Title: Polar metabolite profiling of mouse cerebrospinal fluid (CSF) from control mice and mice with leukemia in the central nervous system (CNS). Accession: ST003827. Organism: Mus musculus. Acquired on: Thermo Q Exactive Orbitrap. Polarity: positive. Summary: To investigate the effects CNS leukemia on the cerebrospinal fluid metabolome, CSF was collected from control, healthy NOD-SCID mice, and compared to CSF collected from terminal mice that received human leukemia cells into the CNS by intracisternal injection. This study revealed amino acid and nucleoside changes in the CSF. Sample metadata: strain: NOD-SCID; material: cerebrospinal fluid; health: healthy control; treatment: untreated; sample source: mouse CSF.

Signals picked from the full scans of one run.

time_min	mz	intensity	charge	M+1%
5.98	91.107	2.5e5	-	-
5.98	143.053	2.3e5	-	-
5.98	572.041	2.0e5	-	-
6.01	142.074	2.4e5	-	-
6.03	418.960	1.9e6	-	-
6.03	210.123	1.6e6	1	10
6.03	137.046	7.5e5	-	-
6.03	420.956	2.3e5	-	-
6.03	135.055	2.1e5	-	-
6.06	245.065	1.6e6	-	-
6.06	253.081	1.5e6	-	-
6.06	306.201	6.2e5	-	-
6.06	434.934	4.1e5	-	-
6.06	120.061	3.9e5	-	-
6.06	248.149	2.6e5	-	-
6.06	278.113	2.1e5	-	-
6.06	257.149	2.0e5	-	-
6.06	383.216	2.0e5	-	-
6.09	282.119	2.6e6	1	14
6.09	136.097	1.2e6	-	-
6.09	130.159	1.1e6	-	-
6.09	459.974	2.8e5	-	-
6.09	157.097	2.7e5	-	-
6.09	347.096	2.7e5	-	-
6.09	362.107	2.4e5	-	-
6.09	301.048	2.4e5	-	-
6.11	150.112	2.4e6	1	7
6.11	516.037	7.1e5	-	-
6.11	111.044	1.9e5	-	-
6.14	275.069	7.8e5	-	-
6.14	102.050	3.9e5	-	-
6.14	133.072	3.1e5	-	-
6.14	123.040	2.2e5	-	-
6.14	265.081	1.9e5	-	-
6.14	198.043	1.9e5	-	-
6.17	184.108	1.8e6	-	-
6.17	166.097	8.2e5	-	-
6.17	390.119	4.1e5	-	-
6.17	283.139	3.7e5	-	-
6.17	187.096	2.5e5	-	-
6.17	210.097	1.9e5	-	-
6.19	299.123	2.2e6	1	14
6.19	163.107	9.7e5	-	-
6.19	203.092	5.2e5	-	-
6.19	178.071	3.8e5	-	-
6.19	263.102	3.7e5	-	-
6.19	173.055	3.4e5	-	-
6.19	154.073	3.1e5	-	-
6.19	276.195	2.8e5	-	-
6.22	404.118	1.4e6	1	20
6.22	317.133	1.1e6	-	-
6.22	234.076	6.8e5	-	-
6.22	296.123	5.9e5	-	-
6.22	297.165	4.1e5	-	-
6.22	252.134	3.6e5	-	-
6.22	296.188	3.5e5	-	-
6.22	154.086	3.4e5	-	-
6.22	207.057	2.2e5	-	-
6.25	315.118	1.1e6	-	-
6.25	240.144	1.1e6	-	-
6.25	202.155	9.1e5	-	-
6.25	120.061	6.3e5	-	-
6.25	281.112	4.9e5	-	-
6.25	278.103	4.7e5	-	-
6.25	118.065	3.4e5	-	-
6.25	325.119	3.0e5	-	-
6.25	136.039	2.2e5	-	-
6.25	205.082	2.2e5	-	-
6.25	155.075	2.0e5	-	-
6.27	104.053	2.0e6	-	-
6.27	199.107	1.9e6	-	-
6.27	216.134	1.9e6	-	-
6.27	131.081	1.7e6	-	-
6.27	142.097	1.6e6	-	-
6.27	223.128	1.6e6	-	-
6.27	162.112	1.3e6	-	-
6.27	158.068	1.1e6	-	-
6.27	155.069	9.8e5	-	-
6.27	286.175	6.9e5	-	-
6.27	229.098	5.5e5	-	-
6.27	146.060	5.4e5	-	-
6.27	102.058	5.3e5	-	-
6.27	140.044	3.6e5	-	-
6.27	120.030	2.8e5	-	-
6.27	284.123	2.0e5	-	-
6.27	151.058	2.0e5	-	-
6.30	109.063	1.2e6	-	-
6.30	204.100	6.2e5	-	-
6.30	433.265	4.5e5	-	-
6.30	144.081	3.9e5	-	-
6.30	159.091	3.4e5	-	-
6.30	102.027	3.4e5	-	-
6.30	291.118	3.0e5	-	-
6.30	316.222	2.3e5	-	-
6.30	185.100	2.1e5	-	-
6.30	318.137	2.1e5	-	-
6.30	107.065	2.1e5	-	-
6.30	203.025	2.0e5	-	-
6.30	307.075	2.0e5	-	-
6.30	158.092	1.9e5	-	-
6.30	572.041	1.8e5	-	-
6.32	203.112	7.3e5	-	-
6.32	120.070	6.4e5	-	-
6.32	85.028	3.1e5	-	-
6.35	247.109	5.3e5	-	-
6.35	271.201	4.5e5	-	-
6.35	121.062	4.3e5	-	-
6.35	172.071	3.9e5	-	-
6.35	102.082	3.7e5	-	-
6.35	837.914	3.3e5	-	-
6.35	202.095	3.1e5	-	-
6.35	330.146	2.6e5	-	-
6.38	292.186	2.2e6	1	12
6.38	124.063	1.3e6	-	-
6.38	274.139	1.0e6	-	-
6.38	120.061	8.8e5	-	-
6.38	276.126	7.8e5	-	-
6.38	203.092	7.3e5	-	-
6.38	166.122	6.8e5	-	-
6.38	218.175	6.0e5	-	-
6.38	220.129	3.7e5	-	-
6.38	120.071	3.5e5	-	-
6.38	203.115	3.4e5	-	-
6.38	318.098	3.3e5	-	-
6.38	141.102	2.8e5	-	-
6.38	120.101	2.7e5	-	-
6.38	82.052	2.7e5	-	-
6.38	301.119	2.3e5	-	-
6.38	288.070	2.1e5	-	-
6.38	448.276	2.1e5	-	-
6.38	182.092	1.8e5	-	-
6.40	74.060	1.5e6	-	-
6.40	107.060	8.3e5	-	-
6.40	120.062	5.5e5	-	-
6.40	265.139	2.0e5	-	-
6.43	102.058	7.7e5	-	-
6.43	265.175	6.2e5	-	-
6.43	102.059	3.3e5	-	-
6.43	283.092	3.1e5	-	-
6.43	369.149	1.9e5	-	-
6.46	129.066	1.5e6	-	-
6.46	144.085	9.8e5	-	-
6.46	275.183	7.2e5	-	-
6.46	91.058	6.6e5	-	-
6.46	349.140	4.3e5	-	-
6.46	182.129	3.8e5	-	-
6.46	120.085	3.5e5	-	-
6.46	102.083	3.1e5	-	-
6.46	143.034	3.1e5	-	-
6.46	300.107	2.1e5	-	-
6.46	363.091	2.0e5	-	-
6.46	330.081	1.9e5	-	-
6.48	836.913	7.7e5	-	-
6.48	199.063	4.8e5	-	-
6.48	175.108	4.1e5	-	-
6.48	199.217	3.8e5	-	-
6.48	250.109	3.7e5	-	-
6.51	341.155	2.7e5	-	-
6.51	173.044	2.2e5	-	-
6.51	838.910	2.1e5	-	-
6.54	244.092	1.8e6	1	12
6.54	230.102	6.3e5	-	-
6.54	226.118	6.1e5	-	-
6.54	178.107	5.6e5	-	-
6.54	382.134	5.6e5	-	-
6.54	365.127	4.7e5	-	-
6.54	173.128	4.3e5	-	-
6.54	630.047	3.0e5	-	-
6.54	125.023	2.9e5	-	-
6.54	156.029	2.7e5	-	-
6.54	358.196	2.6e5	-	-
6.54	141.060	2.3e5	-	-
6.54	279.118	2.2e5	-	-
6.54	164.082	2.1e5	-	-
6.56	112.050	2.5e6	-	-
6.56	193.118	2.0e6	-	-
6.56	367.142	1.7e6	-	-
6.56	160.073	3.9e5	-	-
6.56	103.052	3.9e5	-	-
6.56	294.053	3.7e5	-	-
6.56	116.107	3.7e5	-	-
6.56	139.079	2.6e5	-	-
6.56	282.144	2.5e5	-	-
6.56	136.087	2.4e5	-	-
6.59	160.060	9.4e5	-	-
6.59	172.097	7.5e5	-	-
6.59	331.197	6.0e5	-	-
6.59	163.071	3.7e5	-	-
6.59	194.093	3.6e5	-	-
6.59	246.079	3.2e5	-	-
6.59	336.128	2.3e5	-	-
6.59	142.063	1.9e5	-	-
6.59	421.265	1.9e5	-	-
6.62	197.055	9.3e5	-	-
6.62	322.175	5.2e5	-	-
6.62	208.108	4.8e5	-	-
6.62	204.134	2.4e5	-	-
6.62	110.060	2.3e5	-	-
6.62	96.044	1.9e5	-	-
6.64	292.119	3.9e5	-	-
6.64	228.098	2.2e5	-	-
6.64	162.102	2.2e5	-	-
6.64	305.097	1.8e5	-	-
6.67	224.112	2.4e6	1	8
6.67	134.081	1.6e6	-	-
6.67	320.181	7.3e5	-	-
6.67	113.023	6.4e5	-	-
6.67	263.123	6.4e5	-	-
6.67	260.123	5.6e5	-	-
6.67	160.108	5.0e5	-	-
6.67	286.139	4.6e5	-	-
6.67	351.139	4.1e5	-	-
6.67	162.095	3.6e5	-	-
6.67	368.146	3.5e5	-	-
6.67	292.165	3.2e5	-	-
6.67	346.112	2.6e5	-	-
6.67	490.286	2.5e5	-	-
6.67	175.079	2.4e5	-	-
6.67	140.034	2.0e5	-	-
6.70	272.160	1.5e6	1	17
6.70	247.128	1.5e6	1	15
6.70	380.090	9.1e5	-	-
6.70	127.039	8.7e5	-	-
6.70	120.102	7.9e5	-	-
6.70	294.117	3.9e5	-	-
6.70	236.149	3.7e5	-	-
6.70	210.097	2.9e5	-	-
6.70	189.123	2.9e5	-	-
6.70	405.233	2.7e5	-	-
6.70	360.728	2.6e5	-	-
6.72	145.049	5.3e5	-	-
6.72	241.118	3.1e5	-	-
6.72	306.108	2.2e5	-	-
6.72	74.098	2.2e5	-	-
6.72	157.133	2.2e5	-	-
6.72	316.149	2.0e5	-	-
6.75	179.081	1.7e6	-	-
6.75	152.056	5.5e5	-	-
6.77	277.139	4.4e5	-	-
6.77	188.139	2.5e5	-	-
6.77	152.107	1.9e5	-	-
6.80	172.108	1.1e6	-	-
6.80	269.113	7.1e5	-	-
6.80	350.107	2.5e5	-	-
6.80	223.107	2.2e5	-	-
6.80	328.113	2.1e5	-	-
6.83	146.045	2.4e6	-	-
6.83	307.121	9.0e5	-	-
6.83	178.149	7.9e5	-	-
6.83	178.117	6.0e5	-	-
6.83	178.155	3.9e5	-	-
6.83	188.055	3.4e5	-	-
6.83	143.053	2.2e5	-	-
6.85	178.144	1.8e6	-	-
6.85	178.197	1.7e6	-	-
6.85	178.121	1.2e6	-	-
6.85	218.066	8.7e5	-	-
6.85	305.133	8.1e5	-	-
6.85	269.124	7.0e5	-	-
6.85	229.191	6.0e5	-	-
6.85	203.122	4.6e5	-	-
6.85	428.274	4.2e5	-	-
6.85	289.198	3.6e5	-	-
6.85	240.170	2.7e5	-	-
6.85	180.065	1.8e5	-	-
6.88	407.184	1.0e6	1	29
6.88	308.133	5.0e5	-	-
6.88	499.323	3.8e5	-	-
6.88	335.222	3.8e5	-	-
6.88	198.124	2.9e5	-	-
6.88	212.114	2.8e5	-	-
6.88	392.118	2.4e5	-	-
6.88	145.061	2.0e5	-	-
6.91	178.123	2.0e6	-	-
6.91	178.146	1.1e6	-	-
6.91	160.097	1.0e6	-	-
6.91	284.196	8.4e5	-	-
6.91	290.207	6.5e5	-	-
6.91	271.139	6.4e5	-	-
6.91	235.128	4.8e5	-	-
6.91	214.118	3.7e5	-	-
6.91	327.118	2.8e5	-	-
6.91	238.092	2.8e5	-	-
6.91	114.128	2.4e5	-	-
6.91	215.074	2.3e5	-	-
6.91	193.061	2.0e5	-	-
6.91	199.181	1.8e5	-	-
6.93	130.086	1.7e6	-	-
6.93	178.199	1.3e6	-	-
6.93	178.072	1.2e6	-	-
6.93	74.098	3.5e5	-	-
6.93	142.134	3.0e5	-	-
6.96	150.076	2.4e6	-	-
6.96	430.265	7.3e5	-	-
6.96	178.119	4.2e5	-	-
6.96	173.056	3.1e5	-	-
6.96	354.987	3.0e5	-	-
6.96	235.092	2.9e5	-	-
6.96	307.149	2.9e5	-	-
6.96	158.092	2.8e5	-	-
6.96	145.170	2.8e5	-	-
6.96	188.103	2.4e5	-	-
6.96	501.302	2.2e5	-	-
6.99	578.338	5.2e5	-	-
6.99	209.654	3.6e5	-	-
6.99	168.113	2.0e5	-	-
7.01	129.102	1.2e6	-	-
7.01	475.275	6.0e5	-	-
7.01	280.149	5.8e5	-	-
7.01	228.195	4.8e5	-	-
7.01	293.133	4.1e5	-	-
7.01	289.054	2.8e5	-	-
7.01	112.087	2.6e5	-	-
7.01	487.287	2.4e5	-	-
7.04	239.665	5.7e5	-	-
7.04	403.254	5.7e5	-	-
7.04	418.301	4.5e5	-	-
7.04	302.170	4.5e5	-	-
7.04	429.281	4.4e5	-	-
7.04	323.709	4.0e5	-	-
7.04	440.942	3.2e5	-	-
7.04	224.139	3.0e5	-	-
7.04	252.134	2.7e5	-	-
7.04	436.264	2.4e5	-	-
7.04	288.863	1.9e5	-	-
7.07	184.144	8.5e5	-	-
7.07	307.199	7.3e5	-	-
7.07	240.109	6.0e5	-	-
7.07	232.129	5.6e5	-	-
7.07	251.102	5.4e5	-	-
7.07	194.084	4.5e5	-	-
7.07	208.092	4.2e5	-	-
7.07	127.086	2.4e5	-	-
7.07	354.150	2.4e5	-	-
7.07	309.137	2.3e5	-	-
7.09	261.107	2.2e6	1	14
7.09	407.249	2.1e6	1	19
7.09	230.113	1.9e6	-	-
7.09	485.307	1.7e6	1	20
7.09	245.149	1.4e6	-	-
7.09	167.048	4.9e5	-	-
7.09	186.123	4.8e5	-	-
7.09	468.802	4.2e5	-	-
7.09	190.097	3.6e5	-	-
7.09	131.118	3.0e5	-	-
7.09	346.196	2.4e5	-	-
7.12	198.087	2.1e6	-	-
7.12	154.134	1.8e6	-	-
7.12	267.133	1.5e6	-	-
7.12	416.249	1.1e6	-	-
7.12	310.112	1.0e6	-	-
7.12	389.238	8.2e5	-	-
7.12	166.072	8.0e5	-	-
7.12	305.170	7.1e5	-	-
7.12	304.149	7.0e5	-	-
7.12	382.254	6.4e5	-	-
7.12	253.118	6.3e5	-	-
7.12	312.870	6.2e5	-	-
7.12	254.113	5.3e5	-	-
7.12	238.165	5.2e5	-	-
7.12	203.066	4.7e5	-	-
7.12	140.002	4.6e5	-	-
7.12	419.249	4.4e5	-	-
7.12	120.070	4.0e5	-	-
7.12	168.076	3.8e5	-	-
7.12	187.079	3.3e5	-	-
7.12	237.144	3.2e5	-	-
7.12	227.139	2.9e5	-	-
7.12	326.070	2.9e5	-	-
7.12	258.144	2.7e5	-	-
7.12	124.024	2.6e5	-	-
7.12	230.149	2.5e5	-	-
7.12	279.118	2.2e5	-	-
7.15	128.070	2.5e6	-	-
7.15	325.209	2.4e6	2	33
7.15	180.113	1.4e6	-	-
7.15	230.105	1.4e6	-	-
7.15	111.044	1.3e6	-	-
7.15	232.165	9.7e5	-	-
7.15	252.143	8.9e5	-	-
7.15	232.101	6.7e5	-	-
7.15	168.069	4.8e5	-	-
7.15	248.160	4.5e5	-	-
7.15	202.155	4.3e5	-	-
7.15	260.160	4.3e5	-	-
7.15	177.087	3.1e5	-	-
7.15	154.086	3.0e5	-	-
7.15	413.140	2.8e5	-	-
7.15	275.159	2.6e5	-	-
7.15	358.196	2.3e5	-	-
7.17	181.028	1.2e6	-	-
7.17	313.136	1.1e6	-	-
7.17	336.212	1.0e6	-	-
7.17	259.201	8.6e5	-	-
7.17	286.691	8.0e5	-	-
7.17	393.168	7.9e5	-	-
7.17	332.181	7.4e5	-	-
7.17	319.149	5.8e5	-	-
7.17	273.144	5.7e5	-	-
7.17	100.075	5.4e5	-	-
